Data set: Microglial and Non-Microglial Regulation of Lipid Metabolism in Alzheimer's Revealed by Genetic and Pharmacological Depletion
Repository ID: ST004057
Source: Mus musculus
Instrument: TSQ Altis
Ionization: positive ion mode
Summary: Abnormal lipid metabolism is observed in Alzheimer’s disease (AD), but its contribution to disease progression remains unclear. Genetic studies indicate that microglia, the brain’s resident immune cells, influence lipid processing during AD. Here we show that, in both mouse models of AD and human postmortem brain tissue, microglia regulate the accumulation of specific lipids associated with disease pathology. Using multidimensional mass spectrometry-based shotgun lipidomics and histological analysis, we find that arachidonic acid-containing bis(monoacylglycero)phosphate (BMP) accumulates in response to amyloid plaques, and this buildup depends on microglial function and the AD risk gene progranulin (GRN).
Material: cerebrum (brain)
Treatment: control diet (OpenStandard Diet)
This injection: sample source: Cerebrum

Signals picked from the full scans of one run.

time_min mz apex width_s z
5.86 926.4 2.2e5 4 -
5.88 959.3 2.7e5 14 -
5.91 866.1 2.5e5 16 -
5.95 922.7 2.6e5 38 -
5.96 953.2 2.4e5 9 -
5.96 992.5 2.2e5 10 -
5.97 984.5 2.5e5 26 -
5.97 964.3 2.1e5 8 -
5.99 899.3 2.4e5 5 -
5.99 998.4 2.2e5 7 -
5.99 859.0 1.6e5 6 -
6.00 951.2 2.7e5 25 -
6.00 966.8 2.4e5 9 -
6.00 976.4 2.3e5 4 -
6.01 956.3 2.7e5 19 -
6.01 938.3 2.6e5 16 -
6.04 890.3 2.6e5 9 -
6.04 919.4 2.4e5 24 -
6.05 982.7 2.5e5 9 -
6.07 985.9 2.4e5 25 -
6.07 932.9 2.3e5 16 -
6.08 843.3 2.6e5 10 -
6.09 950.2 2.6e5 15 -
6.09 907.2 2.5e5 24 -
6.09 866.1 1.6e5 5 -
6.11 948.2 2.4e5 6 -
6.13 978.4 2.4e5 22 -
6.15 891.1 2.5e5 17 -
6.15 982.5 2.1e5 6 -
6.16 935.2 2.6e5 22 -
6.16 946.8 2.5e5 14 -
6.16 993.9 2.2e5 6 -
6.19 958.7 2.6e5 42 -
6.19 846.0 2.5e5 9 -
6.20 850.0 2.2e5 7 -
6.23 873.1 2.6e5 10 1
6.23 882.8 2.4e5 5 -
6.23 944.4 2.4e5 7 -
6.23 973.3 1.9e5 8 -
6.24 958.2 2.6e5 11 -
6.24 901.9 2.6e5 8 -
6.25 980.1 2.5e5 18 -
6.25 905.1 2.5e5 18 -
6.25 975.6 2.5e5 25 -
6.27 890.6 2.6e5 14 -
6.28 994.2 2.6e5 19 -
6.28 979.3 2.5e5 16 -
6.28 986.4 2.4e5 27 -
6.31 974.5 2.3e5 32 -
6.31 960.3 1.9e5 14 -
6.33 913.2 2.7e5 18 -
6.33 953.3 2.6e5 10 -
6.33 989.1 2.5e5 39 -
6.35 995.6 2.6e5 22 -
6.35 993.1 2.4e5 10 -
6.35 987.3 2.2e5 10 -
6.35 926.3 2.2e5 7 -
6.39 888.1 2.3e5 6 -
6.39 917.0 2.1e5 9 -
6.40 975.2 2.4e5 6 -
6.43 955.9 2.7e5 14 -
6.44 644.8 2.6e5 9 -
6.47 878.4 2.6e5 6 -
6.47 949.7 2.4e5 7 -
6.48 917.8 2.6e5 14 -
6.51 978.3 2.5e5 21 -
6.52 909.9 2.6e5 10 -
6.52 948.0 2.6e5 13 -
6.52 881.9 2.4e5 22 -
6.52 999.5 2.4e5 11 -
6.53 967.0 2.4e5 8 -
6.53 998.5 2.2e5 27 -
6.57 906.0 2.4e5 7 -
6.57 963.1 2.0e5 10 -
6.59 953.8 2.5e5 8 -
6.59 981.4 2.3e5 14 -
6.60 960.2 2.7e5 17 -
6.60 986.0 2.5e5 10 -
6.60 924.2 2.3e5 10 -
6.63 970.6 2.7e5 8 -
6.63 929.1 2.6e5 12 -
6.64 974.8 2.7e5 20 -
6.67 996.4 2.6e5 18 -
6.67 951.2 2.5e5 19 -
6.67 916.1 2.2e5 9 -
6.68 977.4 2.4e5 21 -
6.69 982.3 2.6e5 7 -
6.73 976.3 2.6e5 5 -
6.75 992.2 2.5e5 32 -
6.77 959.7 2.7e5 30 -
6.80 997.0 2.6e5 16 -
6.81 987.7 2.5e5 5 -
6.84 939.3 2.6e5 6 -
6.84 934.2 2.6e5 6 -
6.84 957.4 2.3e5 6 -
6.85 924.9 2.6e5 5 -
6.85 935.1 2.4e5 8 -
6.88 976.2 2.6e5 6 -
6.92 666.7 2.4e5 7 -
6.92 977.2 1.9e5 10 -
6.93 935.9 2.5e5 3 -
